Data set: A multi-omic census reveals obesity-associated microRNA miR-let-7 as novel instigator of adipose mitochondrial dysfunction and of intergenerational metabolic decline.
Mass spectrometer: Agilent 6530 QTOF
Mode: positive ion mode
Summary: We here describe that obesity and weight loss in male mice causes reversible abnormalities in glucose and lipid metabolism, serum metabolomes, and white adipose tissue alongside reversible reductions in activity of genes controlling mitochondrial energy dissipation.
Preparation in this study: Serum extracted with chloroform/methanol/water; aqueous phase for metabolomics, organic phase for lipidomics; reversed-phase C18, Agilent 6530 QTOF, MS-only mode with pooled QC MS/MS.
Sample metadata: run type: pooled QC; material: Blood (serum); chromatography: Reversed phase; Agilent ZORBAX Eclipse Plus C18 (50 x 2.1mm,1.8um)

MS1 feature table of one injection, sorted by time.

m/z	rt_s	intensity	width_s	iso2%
291.251	423	7.7e2	3	-
158.154	424	7.4e2	13	-
147.079	424	7.3e2	2	-
392.167	424	7.0e2	3	-
217.105	424	1.6e3	12	-
458.280	424	1.2e3	23	-
405.301	424	7.0e2	7	-
184.987	424	1.7e3	6	-
352.327	424	1.5e3	3	-
417.298	424	1.4e3	26	-
332.208	424	7.4e2	4	-
145.079	424	1.6e3	4	-
337.228	424	1.0e3	15	-
998.697	424	7.9e2	18	-
401.281	424	7.7e2	3	-
195.128	424	7.5e2	7	-
663.456	424	7.2e2	5	-
943.993	425	1.0e3	31	-
440.354	425	7.7e2	4	-
304.298	425	7.2e2	3	-
923.012	425	1.3e3	39	-
135.002	425	1.0e3	12	-
319.221	425	9.1e2	4	-
186.979	425	8.4e2	5	-
329.209	425	8.3e2	6	-
313.236	426	4.2e3	4	-
293.175	426	2.9e3	14	-
291.254	426	1.7e3	4	-
480.235	426	1.5e3	26	-
443.304	426	1.3e3	22	-
158.963	426	1.0e3	6	-
182.191	426	8.5e2	4	-
269.207	426	7.1e2	4	-
396.331	426	1.3e3	4	-
422.326	426	1.1e3	4	-
304.302	426	6.9e2	3	-
308.280	426	2.8e3	5	-
357.262	426	2.6e3	6	-
392.171	426	1.1e3	2	-
276.167	426	8.7e2	3	-
401.289	426	7.6e2	3	-
183.987	426	7.0e2	3	-
100.156	427	1.5e3	29	-
314.241	427	8.9e2	4	-
329.202	427	8.8e2	4	-
447.344	427	1.4e3	10	-
861.612	427	7.1e2	6	-
100.188	427	7.0e2	3	-
434.333	428	1.7e3	26	-
997.690	428	1.1e3	33	-
486.196	428	8.0e2	6	-
114.068	428	1.4e3	11	-
831.415	428	1.1e3	3	-
65.019	428	9.3e2	13	-
899.442	429	9.8e2	10	-
534.293	429	1.3e3	3	-
654.297	429	8.9e2	4	-
332.209	429	7.5e2	5	-
586.311	429	2.4e3	5	-
365.135	429	1.8e3	4	-
534.300	429	1.0e3	8	-
261.132	430	9.8e2	9	-
103.131	430	8.7e2	25	-
294.179	430	7.7e2	4	-
579.295	430	7.0e2	3	-
105.111	430	1.5e3	10	-
100.183	430	8.4e2	3	-
330.263	430	2.6e3	3	-
276.171	430	8.2e2	6	-
426.309	430	7.6e2	5	-
229.272	430	7.0e2	7	-
351.192	431	8.2e2	6	-
116.107	431	7.0e2	6	-
860.609	431	1.8e3	41	-
145.112	431	8.8e2	3	-
422.321	431	1.3e3	4	-
1013.673	431	8.3e2	8	-
121.169	431	6.9e2	3	-
831.419	432	1.4e3	3	-
291.257	432	7.9e2	4	-
920.560	432	1.2e3	3	-
64.081	432	9.2e2	11	-
722.504	432	7.8e2	13	-
920.574	432	9.4e2	6	-
399.249	433	2.1e3	2	-
184.984	433	1.4e3	4	-
447.349	433	1.2e3	7	-
405.297	433	7.2e2	4	-
522.355	433	1.2e3	5	-
100.186	433	7.2e2	2	-
861.608	433	6.9e2	7	-
528.404	434	1.0e3	3	-
195.125	434	8.2e2	11	-
417.297	434	1.5e3	20	-
444.333	435	1.1e3	3	-
902.419	435	9.1e2	6	-
484.380	435	1.3e3	3	-
445.315	435	1.1e3	4	-
896.464	435	7.0e2	5	-
392.277	435	6.9e2	3	-
406.279	435	4.4e3	2	-
185.083	435	2.8e3	2	-
396.331	435	2.5e3	2	-
440.358	435	2.1e3	3	-
451.200	435	8.4e2	2	-
129.018	436	3.0e3	2	-
401.283	436	2.3e3	2	-
447.340	436	1.2e3	4	-
291.253	436	9.3e2	3	-
481.251	436	7.2e2	3	-
352.321	436	2.1e3	3	-
287.149	436	8.6e2	4	-
357.260	436	2.0e3	3	-
335.279	436	1.2e3	2	-
391.283	436	9.6e2	7	-
243.132	436	7.8e2	5	-
407.199	436	7.2e2	3	-
281.247	436	7.1e2	6	-
178.122	437	8.2e2	2	-
313.235	437	2.4e3	3	-
143.958	437	1.3e3	4	-
114.067	437	1.5e3	9	-
121.170	437	6.9e2	2	-
227.125	438	2.5e3	10	-
122.094	438	1.4e3	41	-
186.982	438	1.3e3	8	-
90.936	438	9.6e2	4	-
184.986	438	3.1e3	5	-
217.106	438	1.5e3	8	-
150.027	438	9.5e2	17	-
205.086	439	3.7e3	2	-
342.372	439	1.6e3	26	-
415.301	439	1.2e3	4	-
100.183	439	9.2e2	4	-
410.345	439	1.2e3	5	-
301.144	439	8.8e2	2	-
271.154	439	8.2e2	4	-
229.272	439	7.1e2	7	-
100.156	439	1.7e3	5	-
158.962	439	9.6e2	7	-
340.357	440	1.7e3	10	-
370.199	440	7.1e2	2	-
917.392	440	1.2e3	3	-
371.277	440	1.2e3	5	-
899.441	440	9.0e2	6	-
228.269	441	3.3e3	41	-
352.337	441	1.3e3	17	-
261.131	441	1.0e3	3	-
366.321	441	1.0e3	6	-
434.334	441	2.0e3	18	-
391.285	441	1.0e3	7	-
257.304	441	9.5e2	5	-
293.175	441	3.5e3	19	-
978.606	441	6.9e2	3	-
501.169	442	8.9e2	17	-
405.291	442	7.5e2	2	-
341.278	442	7.5e2	18	-
485.189	442	1.2e3	2	-
457.274	443	4.0e3	31	-
896.465	443	1.4e3	6	-
257.300	443	8.1e2	3	-
379.265	443	7.1e2	5	-
100.157	443	1.4e3	3	-
861.610	443	9.3e2	6	-
901.421	443	2.8e3	6	-
917.401	443	1.2e3	4	-
105.112	443	8.4e2	4	-
273.171	443	7.3e2	3	-
121.140	444	1.1e3	4	-
227.122	444	1.2e3	2	-
497.337	444	8.1e2	3	-
422.326	444	1.6e3	8	-
319.226	444	8.5e2	17	-
116.106	445	7.2e2	6	-
663.452	445	1.1e3	16	-
455.307	445	1.0e3	19	-
405.293	445	7.2e2	3	-
369.127	445	2.4e3	3	-
523.355	445	1.3e3	9	-
458.285	445	1.2e3	3	-
147.982	445	9.2e2	6	-
389.234	446	7.3e2	4	-
64.082	446	1.0e3	8	-
158.966	446	9.3e2	3	-
497.346	446	7.1e2	3	-
90.977	446	3.0e3	63	-
226.952	446	2.3e3	22	-
270.242	446	1.3e3	2	-
379.265	446	8.9e2	2	-
135.003	446	8.3e2	10	-
339.272	446	7.8e2	10	-
422.329	447	1.5e3	4	-
270.245	447	1.1e3	3	-
771.486	447	7.4e2	3	-
522.355	447	4.2e3	9	-
544.339	447	1.9e3	11	-
276.167	447	1.1e3	12	-
831.470	447	8.9e2	2	-
182.191	448	1.2e3	14	-
997.697	448	8.6e2	8	-
875.524	448	7.1e2	5	-
332.205	448	7.0e2	3	-
854.587	448	3.7e3	4	-
860.607	448	2.4e3	12	-
855.579	448	1.9e3	3	-
103.131	448	1.1e3	33	-
459.276	448	8.0e2	3	-
228.266	449	3.6e3	3	-
447.342	449	1.4e3	2	-
121.139	449	1.3e3	8	-
663.448	449	9.5e2	3	-
383.205	449	9.2e2	2	-
815.516	449	2.8e3	2	-
485.193	449	1.2e3	1	-
399.274	449	1.2e3	1	-
355.252	449	1.0e3	3	-
257.302	449	8.5e2	5	-
426.310	449	8.3e2	6	-
831.483	449	1.7e3	3	-
771.483	450	3.2e3	4	19
483.247	450	1.1e3	3	-
915.422	450	1.0e3	2	-
771.490	450	3.5e3	3	18
443.302	450	2.1e3	20	-
787.462	450	1.7e3	3	-
458.278	450	1.3e3	4	-
217.107	450	1.0e3	3	-
145.112	450	8.0e2	3	-
430.917	451	7.4e2	4	-
743.429	451	1.8e3	4	18
727.456	451	3.1e3	4	19
663.456	451	1.1e3	2	-
407.207	452	6.9e2	5	-
683.431	452	3.0e3	3	-
340.358	452	1.7e3	8	-
122.093	452	1.3e3	11	-
182.188	452	1.1e3	3	-
147.984	452	9.2e2	11	-
227.124	453	1.7e3	8	-
458.281	453	1.4e3	2	-
699.404	453	1.4e3	3	29
341.284	453	1.3e3	10	-
684.428	453	1.2e3	3	-
229.269	453	7.2e2	15	-
639.403	453	2.4e3	3	-
472.323	453	1.1e3	2	-
329.162	453	1.8e3	2	-
406.202	453	1.7e3	30	-
655.378	453	1.1e3	4	-
426.305	453	1.0e3	8	-
427.228	453	9.9e2	3	-
361.219	453	7.0e2	4	-
441.191	454	3.5e3	2	-
943.986	454	1.4e3	51	-
276.169	454	9.0e2	7	-
611.354	454	8.5e2	4	-
595.383	454	1.5e3	4	-
428.300	454	1.2e3	3	-
916.421	454	1.0e3	3	-
901.434	454	9.6e2	7	-
257.305	454	7.7e2	2	-
1036.642	454	7.3e2	6	-
114.067	454	1.3e3	16	-
596.385	454	1.0e3	2	-
293.174	455	3.5e3	7	-
327.381	455	3.3e3	44	-
100.156	455	1.4e3	16	-
429.305	455	8.6e2	4	-
551.354	455	1.7e3	3	-
471.271	455	6.9e2	4	-
502.371	456	3.2e3	4	-
341.280	456	1.1e3	3	-
341.358	456	7.3e2	8	-
458.339	456	3.9e3	3	-
463.299	456	3.1e3	3	-
508.326	456	7.0e2	3	-
414.321	456	3.5e3	3	-
375.251	456	2.8e3	3	-
463.306	456	2.6e3	3	-
370.293	456	2.5e3	3	-
507.329	456	2.3e3	3	-
415.316	456	1.1e3	3	-
100.185	457	7.1e2	4	-
257.305	457	8.3e2	3	-
923.001	457	8.1e2	3	-
228.268	457	3.7e3	15	-
323.126	458	1.2e3	4	-
327.243	458	7.5e2	3	-
195.123	458	7.6e2	20	-
304.294	458	7.0e2	8	-
591.419	458	9.6e2	3	-
150.026	458	9.1e2	9	-
294.178	458	8.6e2	10	-
342.370	459	1.6e3	21	-
391.277	459	1.1e3	2	-
341.272	459	1.0e3	6	-
590.419	459	1.5e3	3	-
158.963	459	1.1e3	27	-
340.353	459	1.8e3	8	-
122.092	459	1.1e3	7	-
385.284	459	9.1e2	3	-
167.033	459	8.6e2	17	-
362.926	459	7.2e2	18	-
405.293	459	6.9e2	4	-
844.511	460	9.6e2	6	-
145.110	460	7.0e2	2	-
257.299	460	7.5e2	5	-
800.485	460	1.0e3	5	-
147.982	460	9.1e2	16	-
294.175	460	9.1e2	7	-
664.448	460	6.9e2	15	-
480.230	461	1.1e3	3	-
430.912	461	8.3e2	11	-
756.457	461	9.5e2	4	-
501.164	461	8.9e2	29	-
379.258	461	7.7e2	4	-
459.277	461	9.1e2	3	-
896.491	461	8.2e2	4	-
859.599	462	4.0e3	16	-
916.414	462	1.6e3	3	-
455.307	462	1.0e3	6	-
339.268	462	9.3e2	8	-
399.211	462	1.2e3	8	-
352.334	462	9.2e2	6	-
685.429	462	8.2e2	9	-
923.005	462	8.0e2	6	-
522.601	463	7.3e2	5	-
145.115	463	7.5e2	3	-
100.182	463	7.3e2	8	-
723.506	463	7.1e2	8	-
340.356	463	1.7e3	6	-
458.270	463	1.3e3	2	-
298.341	463	7.6e2	3	-
304.301	463	7.2e2	6	-
425.215	463	7.1e2	2	-
130.159	464	3.5e3	66	-
257.304	464	8.5e2	3	-
678.476	464	1.2e3	15	-
448.344	464	7.6e2	4	-
100.155	464	1.3e3	6	-
391.278	464	1.0e3	4	-
915.410	465	3.5e3	3	31
184.984	465	1.3e3	5	-
271.153	465	7.7e2	4	-
256.300	465	3.6e3	56	-
895.482	465	2.4e3	6	-
143.032	465	1.7e3	23	-
293.176	465	3.9e3	7	-
458.275	466	1.5e3	10	-
441.464	466	1.4e3	2	-
261.131	466	1.2e3	29	-
471.265	466	7.7e2	3	-
178.121	466	7.3e2	17	-
182.190	466	1.2e3	13	-
276.166	466	1.1e3	11	-
352.339	466	8.7e2	7	-
184.986	467	1.2e3	10	-
430.909	467	9.0e2	6	-
923.002	467	7.6e2	3	-
147.077	467	6.9e2	8	-
391.285	467	1.1e3	7	-
457.272	468	4.2e3	19	-
64.081	468	9.3e2	25	-
276.170	468	9.3e2	6	-
501.159	468	9.4e2	3	-
722.500	468	1.0e3	5	-
861.614	468	8.5e2	3	-
251.045	469	3.0e3	2	-
600.469	469	9.7e2	6	-
430.913	469	8.2e2	2	-
360.336	469	8.0e2	4	-
294.178	469	7.9e2	3	-
251.048	469	3.1e3	2	-
480.234	469	1.1e3	7	-
256.299	469	4.0e3	14	-
417.299	470	1.2e3	9	-
158.965	470	1.2e3	13	-
229.270	470	1.0e3	5	-
145.984	470	1.8e3	21	-
556.430	470	1.2e3	4	-
512.418	470	1.7e3	4	-
145.075	470	1.2e3	3	-
473.339	471	1.3e3	4	-
107.966	471	7.4e2	15	-
430.907	471	7.3e2	2	-
294.940	471	7.0e2	4	-
381.337	471	9.3e2	3	-
352.337	471	9.1e2	2	-
257.302	471	8.5e2	4	-
424.360	471	2.8e3	6	-
429.312	471	2.3e3	7	-
422.323	471	2.1e3	25	-
336.307	471	9.5e2	2	-
145.116	471	7.3e2	4	-
226.951	472	2.8e3	27	-
899.434	472	1.2e3	7	-
304.297	472	7.9e2	12	-
385.290	472	2.6e3	5	-
363.307	472	1.2e3	2	-
480.230	472	1.2e3	9	-
